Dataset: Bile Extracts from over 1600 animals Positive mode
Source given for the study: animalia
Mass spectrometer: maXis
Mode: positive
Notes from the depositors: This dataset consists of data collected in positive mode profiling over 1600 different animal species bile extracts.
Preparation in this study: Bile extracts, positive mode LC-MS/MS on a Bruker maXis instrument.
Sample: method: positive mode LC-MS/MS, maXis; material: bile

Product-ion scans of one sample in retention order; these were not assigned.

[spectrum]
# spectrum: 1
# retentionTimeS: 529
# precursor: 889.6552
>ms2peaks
- 146.9741 / 9
- 190.9075 / 9
- 200.9552 / 13
- 226.9270 / 19
- 226.9549 / 35
- 316.8474 / 8
- 383.9826 / 9
- 395.2959 / 10
- 422.3268 / 8
- 431.3847 / 8
- 433.3607 / 10
- 441.2939 / 13
- 442.2951 / 12
- 443.2999 / 8
- 463.3857 / 9
- 464.3372 / 9
- 469.3198 / 19
- 470.3423 / 14
- 473.3291 / 16
- 484.3605 / 9
- 485.3483 / 13
- 487.3057 / 10
- 493.3528 / 8
- 614.1786 / 9
- 707.3695 / 9
- 886.5592 / 13
- 887.6363 / 105
- 889.6555 / 999

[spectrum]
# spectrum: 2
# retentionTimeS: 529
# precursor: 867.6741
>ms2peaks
- 145.1010 / 126
- 184.0763 / 190
- 226.9545 / 153
- 251.1792 / 234
- 253.1908 / 157
- 254.2030 / 119
- 255.2120 / 217
- 281.2224 / 166
- 363.2997 / 269
- 364.3050 / 164
- 365.3120 / 333
- 381.3145 / 323
- 395.2853 / 221
- 396.2894 / 120
- 397.2995 / 183
- 413.3089 / 127
- 759.6053 / 517
- 760.6135 / 479
- 761.6143 / 235
- 777.6160 / 999
- 778.4902 / 106
- 778.6208 / 455
- 779.5936 / 140
- 795.6229 / 629
- 796.5728 / 162
- 796.6343 / 306
- 813.6290 / 266
- 814.6406 / 164

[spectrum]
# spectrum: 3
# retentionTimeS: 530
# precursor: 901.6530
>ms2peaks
- 137.1374 / 36
- 146.9809 / 57
- 224.1365 / 47
- 226.9508 / 163
- 239.1869 / 40
- 253.2039 / 38
- 310.8301 / 38
- 319.1422 / 35
- 343.1469 / 35
- 354.8876 / 35
- 455.2785 / 35
- 455.3290 / 45
- 469.3107 / 45
- 470.3350 / 45
- 471.1524 / 37
- 471.2640 / 47
- 471.3702 / 50
- 476.3988 / 58
- 478.3733 / 39
- 485.2992 / 37
- 736.5257 / 38
- 776.5845 / 151
- 831.5784 / 34
- 833.6519 / 72
- 835.6447 / 48
- 899.5317 / 121
- 899.6335 / 327
- 901.6506 / 999

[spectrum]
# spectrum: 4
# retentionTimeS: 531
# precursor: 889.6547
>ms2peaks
- 158.9486 / 34
- 184.0719 / 26
- 200.9501 / 25
- 226.9463 / 72
- 281.1222 / 21
- 339.1794 / 33
- 353.8231 / 25
- 421.2193 / 22
- 431.3895 / 22
- 441.2447 / 26
- 441.3387 / 36
- 449.3492 / 24
- 469.2853 / 42
- 469.3365 / 79
- 470.3307 / 25
- 471.2918 / 20
- 471.3471 / 23
- 489.3255 / 20
- 504.4330 / 27
- 604.5346 / 20
- 609.3665 / 24
- 618.4730 / 22
- 620.4199 / 22
- 886.6202 / 35
- 887.4594 / 22
- 887.5214 / 38
- 887.6292 / 163
- 889.6561 / 999

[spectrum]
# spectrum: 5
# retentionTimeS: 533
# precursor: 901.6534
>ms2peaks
- 146.9797 / 39
- 184.8891 / 43
- 200.9666 / 45
- 226.9494 / 248
- 253.8666 / 40
- 388.8516 / 47
- 411.3075 / 41
- 475.3579 / 41
- 585.4896 / 47
- 631.5139 / 49
- 651.5045 / 42
- 652.5718 / 66
- 711.5228 / 40
- 720.9628 / 39
- 722.4404 / 43
- 776.5939 / 92
- 777.5880 / 44
- 791.5726 / 39
- 835.6215 / 61
- 835.6653 / 52
- 899.6385 / 313
- 899.7070 / 90
- 901.6520 / 999

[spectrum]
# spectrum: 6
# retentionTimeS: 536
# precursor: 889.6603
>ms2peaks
- 158.9616 / 63
- 200.9455 / 78
- 223.0951 / 44
- 226.9529 / 173
- 253.1897 / 88
- 271.2100 / 59
- 278.2751 / 49
- 312.8376 / 67
- 349.3015 / 58
- 391.2903 / 67
- 409.3548 / 79
- 447.3643 / 54
- 469.3257 / 81
- 492.4464 / 48
- 824.6087 / 44
- 825.5859 / 47
- 887.5511 / 77
- 887.6329 / 76
- 889.6494 / 999

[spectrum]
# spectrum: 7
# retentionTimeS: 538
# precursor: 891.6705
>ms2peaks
- 135.0023 / 45
- 158.9723 / 62
- 216.9245 / 82
- 218.9218 / 52
- 226.9424 / 95
- 229.1942 / 47
- 253.1769 / 49
- 282.7995 / 53
- 314.2542 / 52
- 397.3079 / 50
- 443.3431 / 46
- 446.4137 / 51
- 447.3879 / 58
- 449.3340 / 53
- 469.3341 / 134
- 471.2852 / 56
- 473.3440 / 48
- 571.2014 / 51
- 653.6001 / 50
- 673.4880 / 45
- 803.5911 / 76
- 821.5591 / 48
- 887.6259 / 56
- 888.6113 / 49
- 888.6543 / 69
- 889.4937 / 58
- 889.6535 / 518
- 891.6672 / 999

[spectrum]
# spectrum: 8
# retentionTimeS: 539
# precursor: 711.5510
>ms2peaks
- 112.0834 / 37
- 145.1057 / 54
- 146.9807 / 93
- 200.9347 / 52
- 200.9565 / 81
- 216.9137 / 57
- 226.9515 / 45
- 244.9756 / 57
- 256.2057 / 31
- 281.2176 / 33
- 319.2223 / 33
- 320.8650 / 39
- 435.3365 / 50
- 455.2787 / 100
- 455.3189 / 116
- 456.3150 / 61
- 488.4812 / 35
- 528.4764 / 175
- 529.4857 / 41
- 577.2877 / 90
- 578.2751 / 49
- 640.4909 / 33
- 652.3871 / 37
- 652.4692 / 131
- 653.4759 / 99
- 654.4680 / 33
- 709.5338 / 86
- 711.5548 / 999

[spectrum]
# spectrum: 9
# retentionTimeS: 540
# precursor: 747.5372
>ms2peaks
- 109.1075 / 39
- 184.0695 / 269
- 185.0787 / 58
- 200.9542 / 107
- 226.9480 / 91
- 254.1145 / 38
- 291.1172 / 40
- 295.3569 / 43
- 323.1819 / 49
- 336.9204 / 46
- 337.1203 / 50
- 439.2336 / 44
- 467.2748 / 44
- 469.3320 / 61
- 471.3359 / 45
- 487.3117 / 55
- 523.1363 / 46
- 578.2771 / 39
- 589.1409 / 36
- 605.4274 / 40
- 699.4146 / 38
- 744.4979 / 51
- 744.5676 / 91
- 745.4520 / 52
- 745.5402 / 68
- 747.5402 / 999

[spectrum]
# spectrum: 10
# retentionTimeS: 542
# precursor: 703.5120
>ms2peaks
- 101.0733 / 27
- 121.0902 / 26
- 123.9453 / 27
- 151.1106 / 26
- 158.9528 / 33
- 158.9665 / 42
- 184.0759 / 135
- 184.8959 / 30
- 226.9508 / 360
- 277.2166 / 43
- 294.2175 / 31
- 294.8531 / 27
- 294.9408 / 62
- 299.1340 / 30
- 362.8460 / 30
- 362.9228 / 58
- 437.2300 / 27
- 458.2314 / 26
- 469.3222 / 26
- 629.4982 / 30
- 641.4451 / 41
- 665.4535 / 56
- 700.4801 / 27
- 700.5141 / 45
- 701.3799 / 33
- 701.4333 / 110
- 701.4942 / 64
- 703.5147 / 999

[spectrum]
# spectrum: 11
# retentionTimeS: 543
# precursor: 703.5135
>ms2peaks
- 158.9707 / 72
- 167.1470 / 43
- 184.0541 / 54
- 184.0726 / 71
- 184.8903 / 56
- 214.1763 / 48
- 219.0626 / 49
- 219.1704 / 43
- 226.9466 / 255
- 227.9608 / 61
- 277.2257 / 44
- 303.2336 / 68
- 305.1495 / 44
- 319.2300 / 72
- 378.2281 / 42
- 559.2593 / 50
- 576.4799 / 79
- 577.2685 / 71
- 700.5351 / 96
- 701.4276 / 93
- 701.5036 / 67
- 701.5705 / 94
- 703.5170 / 999

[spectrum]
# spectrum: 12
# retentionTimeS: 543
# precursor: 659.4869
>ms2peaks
- 158.9663 / 23
- 173.1239 / 15
- 216.9230 / 20
- 218.9172 / 16
- 256.1540 / 15
- 259.0464 / 15
- 320.8441 / 21
- 347.2688 / 16
- 359.2530 / 19
- 377.2904 / 16
- 403.2397 / 18
- 409.2860 / 16
- 439.3703 / 15
- 505.2403 / 15
- 525.3843 / 16
- 531.3452 / 19
- 589.2809 / 30
- 597.2964 / 15
- 600.4313 / 24
- 656.5313 / 33
- 657.4284 / 24
- 657.5158 / 32
- 659.4897 / 999

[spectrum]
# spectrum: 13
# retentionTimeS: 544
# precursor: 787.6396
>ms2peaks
- 158.9667 / 36
- 184.0738 / 999
- 185.0786 / 50
- 186.0742 / 31
- 405.3107 / 407
- 406.3145 / 117
- 407.3059 / 37
- 423.3223 / 105
- 424.3362 / 38
- 446.3288 / 30

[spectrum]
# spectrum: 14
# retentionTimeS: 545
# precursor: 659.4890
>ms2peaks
- 117.0925 / 31
- 134.9977 / 50
- 136.0567 / 30
- 158.9678 / 52
- 216.9251 / 40
- 225.0850 / 39
- 226.9522 / 45
- 233.0341 / 41
- 249.9135 / 33
- 252.8703 / 39
- 273.1153 / 35
- 287.0927 / 31
- 320.8492 / 47
- 338.1866 / 32
- 339.0630 / 36
- 363.2288 / 34
- 383.3291 / 64
- 395.2994 / 36
- 403.2519 / 31
- 420.2845 / 32
- 521.4247 / 35
- 533.3503 / 39
- 585.3187 / 33
- 597.1346 / 32
- 620.3351 / 33
- 657.3660 / 41
- 657.4817 / 114
- 659.4875 / 999

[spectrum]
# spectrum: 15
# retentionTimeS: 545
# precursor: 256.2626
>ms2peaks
- 156.1749 / 58
- 256.2642 / 999

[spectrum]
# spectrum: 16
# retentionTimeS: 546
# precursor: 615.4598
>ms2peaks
- 111.0517 / 19
- 138.1270 / 23
- 158.9669 / 19
- 200.9551 / 37
- 216.9238 / 44
- 243.1642 / 19
- 256.1975 / 21
- 273.1633 / 18
- 284.2621 / 18
- 316.2800 / 18
- 323.2189 / 30
- 337.2482 / 23
- 345.2380 / 18
- 363.2334 / 28
- 367.3342 / 19
- 532.4897 / 18
- 546.4813 / 120
- 547.4239 / 46
- 547.4884 / 27
- 613.3978 / 38
- 613.4698 / 61
- 613.5334 / 24
- 615.4540 / 999

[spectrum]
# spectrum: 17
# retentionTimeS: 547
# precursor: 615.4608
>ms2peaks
- 113.0706 / 26
- 125.0825 / 25
- 147.0701 / 33
- 148.0455 / 29
- 158.9624 / 48
- 190.9234 / 27
- 226.9543 / 49
- 233.0526 / 28
- 239.9633 / 25
- 253.1881 / 27
- 345.2324 / 28
- 347.2005 / 24
- 410.7660 / 27
- 546.3822 / 68
- 546.4753 / 279
- 547.4862 / 84
- 548.4940 / 27
- 549.4250 / 37
- 612.6204 / 28
- 613.3583 / 35
- 613.4011 / 73
- 613.4692 / 59
- 615.4603 / 999

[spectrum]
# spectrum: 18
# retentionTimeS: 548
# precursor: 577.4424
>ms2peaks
- 137.0842 / 45
- 172.0435 / 49
- 197.0805 / 87
- 211.0246 / 63
- 212.0617 / 47
- 237.1281 / 64
- 237.1500 / 46
- 253.1535 / 50
- 272.9549 / 49
- 295.1416 / 72
- 295.1857 / 198
- 319.2698 / 44
- 325.2155 / 75
- 330.2384 / 47
- 391.1948 / 70
- 533.2584 / 52
- 535.2565 / 45
- 535.3987 / 114
- 574.4728 / 50
- 574.5084 / 51
- 575.4221 / 244
- 575.4723 / 158
- 577.4382 / 999

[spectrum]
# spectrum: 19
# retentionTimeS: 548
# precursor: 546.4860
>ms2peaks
- 158.9650 / 43
- 164.9120 / 39
- 176.0702 / 63
- 184.8861 / 49
- 185.0782 / 44
- 216.9244 / 48
- 226.8815 / 59
- 252.8663 / 57
- 286.0222 / 38
- 294.8700 / 35
- 296.8918 / 40
- 341.2042 / 34
- 438.3066 / 41
- 457.3586 / 35
- 507.3352 / 34
- 543.3850 / 89
- 544.4662 / 38
- 546.4778 / 999

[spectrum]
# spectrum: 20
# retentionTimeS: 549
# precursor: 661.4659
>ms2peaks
- 117.0746 / 31
- 161.0618 / 90
- 179.0480 / 32
- 179.0754 / 63
- 189.0521 / 48
- 197.0837 / 68
- 207.0616 / 97
- 225.0747 / 716
- 226.0489 / 38
- 226.0748 / 100
- 243.0903 / 77
- 351.2381 / 31
- 377.1965 / 94
- 378.1916 / 31
- 437.2135 / 69
- 489.2556 / 34
- 489.3114 / 101
- 490.3314 / 74
- 549.2726 / 36
- 549.3403 / 245
- 550.3544 / 76
- 601.4513 / 160
- 602.4219 / 35
- 602.4820 / 32
- 658.4868 / 110
- 659.3932 / 40
- 659.4845 / 237
- 661.4662 / 999

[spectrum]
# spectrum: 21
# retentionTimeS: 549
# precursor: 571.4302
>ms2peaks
- 135.0047 / 52
- 158.9633 / 79
- 200.9501 / 40
- 226.9540 / 35
- 231.1002 / 28
- 252.8747 / 37
- 260.2429 / 29
- 268.2551 / 28
- 302.0224 / 27
- 311.2972 / 30
- 313.2831 / 27
- 323.2258 / 27
- 447.4193 / 29
- 568.4686 / 26
- 569.4440 / 65
- 571.4339 / 999

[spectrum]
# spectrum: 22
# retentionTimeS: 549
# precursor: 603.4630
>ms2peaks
- 158.9482 / 61
- 175.1336 / 75
- 211.0523 / 55
- 226.9400 / 63
- 228.9449 / 55
- 234.0515 / 60
- 237.0859 / 61
- 239.0807 / 64
- 262.1719 / 54
- 307.1575 / 61
- 309.2073 / 67
- 310.2051 / 54
- 321.2339 / 94
- 330.8875 / 59
- 347.2249 / 61
- 348.2116 / 67
- 349.2253 / 79
- 502.3459 / 54
- 533.3906 / 78
- 536.4282 / 57
- 542.4119 / 60
- 546.4935 / 56
- 547.4223 / 72
- 600.4828 / 101
- 600.5894 / 57
- 601.4183 / 211
- 601.4767 / 293
- 603.4676 / 999

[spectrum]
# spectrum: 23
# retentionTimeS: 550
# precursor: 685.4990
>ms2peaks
- 143.0221 / 61
- 158.9600 / 55
- 175.9598 / 54
- 184.0663 / 160
- 186.0601 / 59
- 208.8963 / 58
- 213.0745 / 93
- 216.9282 / 56
- 218.9220 / 63
- 320.8584 / 59
- 399.2740 / 58
- 435.1861 / 55
- 546.4800 / 301
- 547.4436 / 107
- 547.4825 / 285
- 548.5119 / 58
- 599.4612 / 61
- 617.4335 / 64
- 617.5165 / 83
- 625.4362 / 71
- 626.4655 / 60
- 682.5109 / 66
- 683.4662 / 212
- 683.5266 / 74
- 685.5056 / 999

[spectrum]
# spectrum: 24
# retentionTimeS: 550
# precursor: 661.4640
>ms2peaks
- 151.0767 / 36
- 161.0611 / 51
- 179.0694 / 80
- 189.0507 / 33
- 197.0822 / 57
- 207.0630 / 121
- 225.0747 / 546
- 226.0795 / 132
- 243.0766 / 40
- 277.1677 / 35
- 351.2537 / 83
- 377.1978 / 77
- 434.2283 / 36
- 434.2603 / 42
- 489.3195 / 127
- 546.3784 / 86
- 547.3708 / 69
- 549.3291 / 141
- 550.3131 / 37
- 601.3925 / 65
- 601.4414 / 138
- 602.4019 / 41
- 602.4497 / 127
- 658.3731 / 36
- 658.4982 / 307
- 659.3335 / 34
- 659.5123 / 422
- 661.4637 / 999

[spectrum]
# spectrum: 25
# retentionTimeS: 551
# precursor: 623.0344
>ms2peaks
- 111.1228 / 45
- 125.9919 / 54
- 204.9722 / 52
- 216.9212 / 124
- 226.9513 / 107
- 263.1589 / 53
- 289.9466 / 111
- 331.9547 / 122
- 351.9538 / 56
- 363.2538 / 81
- 364.2559 / 67
- 373.9572 / 52
- 393.9695 / 233
- 395.9709 / 51
- 413.9727 / 141
- 415.9853 / 112
- 455.9894 / 186
- 457.9701 / 114
- 475.9861 / 152
- 477.9885 / 300
- 540.0018 / 738
- 540.9962 / 80
- 558.0246 / 223
- 619.4097 / 47
- 619.4798 / 186
- 620.4954 / 135
- 621.4790 / 203
- 623.0334 / 999

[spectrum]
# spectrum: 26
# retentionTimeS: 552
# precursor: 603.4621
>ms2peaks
- 99.0841 / 29
- 149.0676 / 32
- 195.0990 / 35
- 200.9487 / 27
- 237.0800 / 41
- 237.1068 / 27
- 275.1715 / 25
- 319.2220 / 60
- 321.2247 / 43
- 321.2503 / 31
- 323.1162 / 25
- 323.2597 / 32
- 329.2357 / 30
- 345.2498 / 56
- 347.2274 / 52
- 349.2087 / 25
- 349.2345 / 56
- 351.2453 / 34
- 361.2196 / 36
- 419.3108 / 25
- 465.7205 / 26
- 600.4362 / 31
- 601.3325 / 44
- 601.4859 / 173
- 603.4591 / 999

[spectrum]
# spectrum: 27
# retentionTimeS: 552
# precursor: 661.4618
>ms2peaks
- 125.0323 / 35
- 161.0616 / 42
- 162.0668 / 38
- 164.9189 / 55
- 207.0659 / 64
- 208.0653 / 37
- 225.0735 / 313
- 226.0770 / 84
- 243.0920 / 94
- 271.1942 / 35
- 321.2137 / 49
- 321.2493 / 48
- 351.2480 / 127
- 377.1877 / 78
- 489.3226 / 43
- 497.1943 / 34
- 545.3461 / 43
- 546.3923 / 57
- 547.3664 / 44
- 549.3035 / 87
- 593.3745 / 36
- 601.4315 / 141
- 602.4231 / 68
- 658.5049 / 329
- 659.2713 / 40
- 659.3342 / 62
- 659.5130 / 999
- 661.4646 / 645

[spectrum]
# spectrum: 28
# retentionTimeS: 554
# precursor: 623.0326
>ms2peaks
- 289.9415 / 89
- 291.9453 / 109
- 331.9395 / 103
- 352.9668 / 85
- 353.9521 / 95
- 363.2470 / 117
- 373.9691 / 91
- 393.9375 / 96
- 393.9714 / 186
- 395.9655 / 79
- 413.9745 / 132
- 415.9730 / 120
- 455.9845 / 244
- 457.9833 / 124
- 475.9927 / 287
- 477.9900 / 308
- 478.9932 / 138
- 540.0062 / 966
- 541.0052 / 142
- 558.0121 / 406
- 619.4999 / 115
- 620.4307 / 115
- 620.4802 / 217
- 621.3961 / 108
- 621.4387 / 137
- 621.4825 / 186
- 621.5096 / 184
- 623.0352 / 999

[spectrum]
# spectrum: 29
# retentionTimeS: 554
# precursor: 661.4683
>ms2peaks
- 107.0836 / 53
- 207.0650 / 95
- 225.0755 / 544
- 226.0832 / 69
- 226.9488 / 62
- 239.0752 / 53
- 277.0643 / 53
- 322.2185 / 52
- 323.2559 / 58
- 335.2105 / 59
- 349.2315 / 67
- 351.2570 / 115
- 377.1891 / 77
- 383.2390 / 60
- 414.2698 / 65
- 437.2093 / 51
- 489.2942 / 78
- 549.3430 / 143
- 551.3435 / 60
- 593.3805 / 54
- 601.4277 / 112
- 602.4124 / 92
- 602.4950 / 55
- 626.4808 / 68
- 658.4321 / 130
- 658.4980 / 276
- 659.5040 / 696
- 661.4700 / 999

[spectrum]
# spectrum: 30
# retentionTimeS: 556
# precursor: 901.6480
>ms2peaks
- 164.9238 / 25
- 216.9226 / 40
- 226.9517 / 128
- 243.9331 / 28
- 354.9000 / 24
- 455.9681 / 26
- 477.2875 / 24
- 652.5956 / 28
- 759.6094 / 39
- 765.7880 / 23
- 776.5948 / 25
- 835.6620 / 33
- 835.7079 / 28
- 899.6137 / 27
- 901.6539 / 999

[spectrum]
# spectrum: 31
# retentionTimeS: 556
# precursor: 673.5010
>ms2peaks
- 133.0974 / 43
- 184.8859 / 87
- 200.9531 / 267
- 211.0625 / 47
- 216.9170 / 98
- 226.9505 / 107
- 249.1060 / 58
- 249.1487 / 43
- 264.0128 / 47
- 289.1482 / 44
- 335.2666 / 48
- 365.2577 / 42
- 474.3575 / 46
- 535.2915 / 44
- 535.4260 / 50
- 559.3735 / 55
- 605.4451 / 50
- 629.3360 / 87
- 629.3735 / 94
- 630.3333 / 49
- 655.4937 / 58
- 670.5057 / 198
- 671.3533 / 89
- 671.5230 / 162
- 673.5027 / 999

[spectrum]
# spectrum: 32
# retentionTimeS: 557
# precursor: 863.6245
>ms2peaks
- 158.9630 / 46
- 216.9237 / 161
- 218.9191 / 64
- 226.9501 / 273
- 252.2722 / 45
- 265.1928 / 49
- 294.9294 / 45
- 311.1060 / 47
- 333.2252 / 42
- 339.0792 / 44
- 341.1769 / 44
- 349.2820 / 89
- 361.2866 / 47
- 407.2852 / 62
- 425.2072 / 44
- 437.1964 / 48
- 456.1685 / 42
- 595.3183 / 43
- 725.4889 / 63
- 727.5760 / 49
- 859.1901 / 77
- 860.2180 / 142
- 861.1298 / 62
- 861.5354 / 88
- 861.6146 / 128
- 862.1231 / 44
- 863.6191 / 999

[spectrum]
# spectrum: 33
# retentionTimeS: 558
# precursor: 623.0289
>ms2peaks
- 158.9675 / 163
- 200.9541 / 88
- 226.9528 / 179
- 269.9300 / 86
- 289.9352 / 113
- 290.9196 / 100
- 331.9498 / 126
- 351.9545 / 81
- 353.9607 / 80
- 393.9727 / 274
- 395.9666 / 127
- 413.9820 / 155
- 415.9314 / 86
- 415.9780 / 123
- 455.9309 / 128
- 455.9884 / 190
- 475.9948 / 340
- 477.9348 / 96
- 477.9843 / 405
- 540.0115 / 999
- 541.0028 / 133
- 555.3060 / 120
- 558.0133 / 368
- 620.4313 / 88
- 620.5088 / 92
- 621.4322 / 102
- 621.4833 / 129
- 623.0335 / 642

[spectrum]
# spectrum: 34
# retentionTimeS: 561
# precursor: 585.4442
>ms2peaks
- 95.0791 / 35
- 107.9655 / 35
- 135.1241 / 37
- 157.1048 / 66
- 158.9545 / 38
- 177.0775 / 43
- 200.9551 / 35
- 226.9554 / 53
- 243.9306 / 36
- 244.8593 / 36
- 252.8398 / 33
- 282.2695 / 39
- 331.2183 / 94
- 349.2168 / 33
- 380.7903 / 37
- 383.3105 / 35
- 389.2256 / 34
- 475.2808 / 41
- 546.4481 / 37
- 582.2336 / 32
- 583.4269 / 92
- 583.4659 / 94
- 585.4510 / 999

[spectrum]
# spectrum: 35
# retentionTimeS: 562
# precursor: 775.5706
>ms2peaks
- 158.9641 / 117
- 184.0758 / 101
- 191.1847 / 19
- 200.9497 / 87
- 216.9172 / 32
- 226.9496 / 92
- 242.9943 / 20
- 366.2675 / 21
- 391.2578 / 19
- 477.3253 / 25
- 511.2253 / 20
- 569.3801 / 38
- 663.3873 / 28
- 665.3914 / 20
- 709.5543 / 21
- 712.5427 / 19
- 772.5779 / 37
- 773.4944 / 25
- 773.5614 / 25
- 775.5692 / 999

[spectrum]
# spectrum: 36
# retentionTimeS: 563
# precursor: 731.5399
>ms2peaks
- 175.1310 / 6
- 188.0648 / 6
- 200.9517 / 13
- 226.9148 / 7
- 226.9429 / 22
- 254.9905 / 6
- 284.2580 / 6
- 302.1814 / 7
- 310.8454 / 7
- 326.8898 / 6
- 388.8377 / 6
- 475.3101 / 12
- 501.4118 / 6
- 560.4978 / 14
- 663.4888 / 7
- 687.4553 / 11
- 692.4420 / 6
- 728.4993 / 7
- 728.5651 / 8
- 728.6428 / 7
- 729.4834 / 7
- 729.5400 / 16
- 729.6273 / 7
- 731.5419 / 999

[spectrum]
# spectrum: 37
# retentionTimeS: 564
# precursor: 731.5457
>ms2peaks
- 158.9675 / 37
- 162.0615 / 9
- 190.9707 / 10
- 216.9201 / 14
- 226.9533 / 54
- 294.9307 / 11
- 320.8693 / 10
- 365.2468 / 10
- 407.2750 / 10
- 410.8415 / 9
- 475.2385 / 10
- 519.3141 / 9
- 560.5013 / 14
- 562.4355 / 9
- 596.3217 / 9
- 629.4802 / 9
- 667.5482 / 11
- 686.5278 / 9
- 727.4442 / 8
- 728.4699 / 22
- 728.5530 / 16
- 728.5922 / 16
- 728.6452 / 10
- 729.4830 / 14
- 729.5242 / 21
- 731.5425 / 999

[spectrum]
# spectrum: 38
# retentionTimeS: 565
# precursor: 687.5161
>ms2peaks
- 157.1213 / 7
- 158.9581 / 8
- 162.0720 / 7
- 165.0363 / 5
- 184.0727 / 17
- 218.9213 / 6
- 226.9445 / 6
- 263.2248 / 10
- 288.2080 / 5
- 299.1319 / 7
- 299.2492 / 9
- 313.2729 / 5
- 377.2919 / 6
- 402.2059 / 7
- 460.4017 / 5
- 560.4896 / 10
- 561.3661 / 8
- 561.4048 / 7
- 593.5271 / 6
- 615.4929 / 18
- 616.4759 / 6
- 617.4987 / 6
- 684.4774 / 7
- 684.5173 / 6
- 685.3751 / 17
- 685.4230 / 48
- 685.5276 / 24
- 687.5165 / 999

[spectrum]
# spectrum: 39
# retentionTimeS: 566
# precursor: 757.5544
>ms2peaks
- 158.9675 / 34
- 195.0032 / 26
- 197.0840 / 29
- 201.0851 / 25
- 216.9235 / 88
- 223.1235 / 24
- 226.9469 / 52
- 255.1939 / 33
- 343.1917 / 24
- 352.9062 / 29
- 477.2862 / 24
- 485.3821 / 24
- 501.2962 / 25
- 693.4875 / 29
- 697.4697 / 25
- 754.5695 / 56
- 754.6127 / 56
- 755.5265 / 29
- 755.5670 / 38
- 755.6482 / 38
- 757.5607 / 999

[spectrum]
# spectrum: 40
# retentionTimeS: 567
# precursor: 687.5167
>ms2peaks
- 97.1074 / 9
- 179.1264 / 12
- 184.0775 / 41
- 218.9240 / 10
- 226.9541 / 12
- 249.0549 / 10
- 299.1369 / 10
- 301.1364 / 10
- 321.2452 / 13
- 561.4539 / 11
- 575.3853 / 11
- 577.3919 / 9
- 615.4854 / 21
- 619.3767 / 8
- 669.3892 / 10
- 685.2701 / 11
- 685.4351 / 54
- 685.5240 / 24
- 687.5154 / 999

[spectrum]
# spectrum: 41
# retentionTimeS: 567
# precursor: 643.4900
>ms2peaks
- 139.0203 / 7
- 172.0990 / 7
- 200.9434 / 8
- 200.9628 / 12
- 248.0743 / 7
- 363.2323 / 8
- 387.2943 / 14
- 399.2935 / 7
- 577.2424 / 13
- 577.3012 / 12
- 577.5052 / 7
- 640.3643 / 10
- 640.5588 / 11
- 641.4763 / 14
- 641.5079 / 21
- 643.4905 / 999

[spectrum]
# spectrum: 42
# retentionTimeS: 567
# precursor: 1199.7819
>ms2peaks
- 226.9570 / 100
- 393.1803 / 38
- 454.8753 / 37
- 475.8811 / 40
- 930.8148 / 36
- 1199.7834 / 999

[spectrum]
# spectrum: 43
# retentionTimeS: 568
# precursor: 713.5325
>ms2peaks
- 115.0837 / 19
- 132.9783 / 18
- 146.9792 / 18
- 164.9268 / 28
- 183.1099 / 16
- 205.0896 / 17
- 225.1706 / 18
- 226.9498 / 27
- 227.0803 / 17
- 246.1053 / 18
- 261.1878 / 19
- 334.9242 / 22
- 528.4725 / 30
- 561.2977 / 17
- 575.2932 / 19
- 577.2617 / 30
- 647.5286 / 20
- 652.4543 / 23
- 710.4413 / 18
- 711.4229 / 24
- 711.5599 / 30
- 713.5331 / 999

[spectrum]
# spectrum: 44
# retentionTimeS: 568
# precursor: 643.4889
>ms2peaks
- 135.0000 / 7
- 363.2457 / 6
- 531.3706 / 9
- 577.2592 / 13
- 578.2833 / 6
- 640.4974 / 8
- 641.3880 / 5
- 641.4342 / 8
- 641.4974 / 21
- 643.4885 / 999

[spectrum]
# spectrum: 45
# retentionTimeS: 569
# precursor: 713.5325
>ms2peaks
- 158.9654 / 56
- 164.9161 / 52
- 175.0412 / 38
- 200.9487 / 33
- 216.9211 / 43
- 252.1168 / 37
- 352.8918 / 35
- 387.2681 / 30
- 529.3941 / 30
- 539.3504 / 30
- 573.3791 / 30
- 577.2629 / 74
- 587.4766 / 38
- 652.4616 / 31
- 710.4775 / 46
- 710.5782 / 32
- 711.4225 / 38
- 711.5046 / 76
- 713.5251 / 999

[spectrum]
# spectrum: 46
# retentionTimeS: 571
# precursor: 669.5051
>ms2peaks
- 135.0026 / 32
- 158.9615 / 61
- 160.9797 / 15
- 164.1140 / 15
- 200.9550 / 35
- 226.9089 / 20
- 226.9515 / 117
- 260.9460 / 18
- 269.1140 / 15
- 270.9759 / 20
- 289.1271 / 25
- 347.2357 / 16
- 381.2118 / 15
- 419.2903 / 17
- 472.3142 / 18
- 535.4092 / 31
- 603.4190 / 15
- 603.5030 / 16
- 667.4271 / 21
- 667.4953 / 45
- 667.5449 / 28
- 669.5068 / 999

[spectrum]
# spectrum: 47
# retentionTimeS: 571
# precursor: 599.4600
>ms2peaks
- 134.9647 / 11
- 135.0045 / 13
- 158.9428 / 16
- 158.9635 / 56
- 200.9534 / 43
- 205.1012 / 10
- 226.9528 / 20
- 277.2175 / 11
- 283.2728 / 13
- 291.0533 / 9
- 307.2216 / 11
- 326.9080 / 9
- 332.2149 / 10
- 343.2424 / 15
- 344.2663 / 16
- 487.3191 / 11
- 557.3741 / 10
- 596.3507 / 14
- 597.2891 / 11
- 597.3745 / 11
- 597.4405 / 36
- 597.4957 / 18
- 599.4629 / 999

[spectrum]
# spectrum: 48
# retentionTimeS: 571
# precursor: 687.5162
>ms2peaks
- 135.0054 / 57
- 162.0562 / 68
- 184.0724 / 364
- 197.0815 / 48
- 216.9181 / 59
- 218.9132 / 54
- 226.9409 / 113
- 321.2332 / 52
- 353.1380 / 48
- 361.2458 / 52
- 549.4197 / 150
- 573.4443 / 59
- 577.3607 / 77
- 616.4375 / 49
- 619.4611 / 54
- 621.4235 / 50
- 626.5367 / 44
- 684.4473 / 46
- 684.4959 / 47
- 684.5871 / 70
- 685.3411 / 46
- 685.4398 / 478
- 685.5775 / 83
- 687.5174 / 999

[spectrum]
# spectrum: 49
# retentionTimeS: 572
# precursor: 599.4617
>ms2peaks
- 128.9988 / 10
- 134.9960 / 8
- 139.0713 / 11
- 158.9648 / 37
- 159.9580 / 10
- 200.9488 / 38
- 226.8942 / 10
- 226.9538 / 67
- 272.0083 / 8
- 288.1533 / 8
- 303.1055 / 12
- 319.2293 / 9
- 340.3598 / 8
- 343.2422 / 20
- 343.2749 / 11
- 405.2803 / 9
- 487.3907 / 9
- 488.3389 / 10
- 493.2907 / 10
- 596.5967 / 8
- 597.3528 / 8
- 597.4456 / 18
- 597.4980 / 18
- 599.4621 / 999

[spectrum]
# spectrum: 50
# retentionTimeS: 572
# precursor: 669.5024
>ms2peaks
- 158.9644 / 137
- 190.9142 / 47
- 200.9536 / 154
- 217.9063 / 30
- 226.9513 / 197
- 227.9595 / 31
- 239.2306 / 36
- 270.9776 / 47
- 311.2941 / 47
- 349.1981 / 35
- 385.2785 / 30
- 419.2981 / 29
- 507.3252 / 33
- 585.3914 / 31
- 599.4455 / 39
- 600.4933 / 30
- 667.4468 / 39
- 667.4856 / 43
- 667.5306 / 58
- 669.5026 / 999

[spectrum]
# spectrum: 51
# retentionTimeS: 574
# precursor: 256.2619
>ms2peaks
- 230.0149 / 999
